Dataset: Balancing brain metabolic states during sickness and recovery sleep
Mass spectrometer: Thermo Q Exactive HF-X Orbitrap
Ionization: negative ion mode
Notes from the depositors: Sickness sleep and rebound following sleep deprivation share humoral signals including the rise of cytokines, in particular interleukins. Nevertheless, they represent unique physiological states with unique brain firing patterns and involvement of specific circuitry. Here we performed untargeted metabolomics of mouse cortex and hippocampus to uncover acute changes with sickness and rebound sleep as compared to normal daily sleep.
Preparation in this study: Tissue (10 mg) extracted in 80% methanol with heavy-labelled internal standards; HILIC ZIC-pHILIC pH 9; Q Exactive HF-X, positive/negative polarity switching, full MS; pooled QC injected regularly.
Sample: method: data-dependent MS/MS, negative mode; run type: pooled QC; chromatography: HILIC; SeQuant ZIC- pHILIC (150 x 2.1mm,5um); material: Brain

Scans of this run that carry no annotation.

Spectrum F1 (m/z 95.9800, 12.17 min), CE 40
MZ: 78.9590, 77.9695, 95.9801
INTENSITY: 1.00, 0.91, 0.39

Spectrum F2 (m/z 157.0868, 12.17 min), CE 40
MZ: 78.9590
INTENSITY: 1.00

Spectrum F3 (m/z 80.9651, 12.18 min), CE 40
MZ: 78.9590, 80.9652, 62.9638
INTENSITY: 1.00, 0.61, 0.05

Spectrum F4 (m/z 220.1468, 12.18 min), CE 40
MZ: 220.1467, 205.1234, 148.0528, 55.0468, 55.0442, 106.0860
INTENSITY: 1.00, 0.28, 0.07, 0.01, 0.01, 0.01

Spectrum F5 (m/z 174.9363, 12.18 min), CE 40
MZ: 156.9460, 78.9590
INTENSITY: 1.00, 0.43

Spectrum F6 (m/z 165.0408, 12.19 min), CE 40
MZ: 149.0094, 121.0293, 165.0407, 79.9574, 78.9592, 74.9906, 156.9457, 91.0220, 75.0085, 93.0012, 150.0321, 147.8927, 137.0243
INTENSITY: 1.00, 0.37, 0.22, 0.09, 0.07, 0.06, 0.06, 0.04, 0.04, 0.03, 0.03, 0.03, 0.02

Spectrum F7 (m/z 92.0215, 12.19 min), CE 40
MZ: 75.9902, 74.9907, 75.9942, 92.0214, 60.9666, 59.9671, 50.9454, 77.0348
INTENSITY: 1.00, 0.29, 0.16, 0.12, 0.08, 0.05, 0.03, 0.03

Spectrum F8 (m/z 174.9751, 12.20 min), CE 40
MZ: 156.9461, 78.9590
INTENSITY: 1.00, 0.44

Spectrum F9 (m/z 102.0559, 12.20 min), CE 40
MZ: 102.0558, 73.0294, 97.0251
INTENSITY: 1.00, 0.53, 0.10

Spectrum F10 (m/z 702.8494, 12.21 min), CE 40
MZ: 174.9565, 156.9460, 350.9208, 78.9589
INTENSITY: 1.00, 0.55, 0.33, 0.07

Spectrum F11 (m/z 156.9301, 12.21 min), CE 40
MZ: 78.9590
INTENSITY: 1.00

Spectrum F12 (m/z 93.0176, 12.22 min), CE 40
MZ: 74.9907, 76.9875, 73.0114, 65.0395
INTENSITY: 1.00, 0.56, 0.36, 0.28
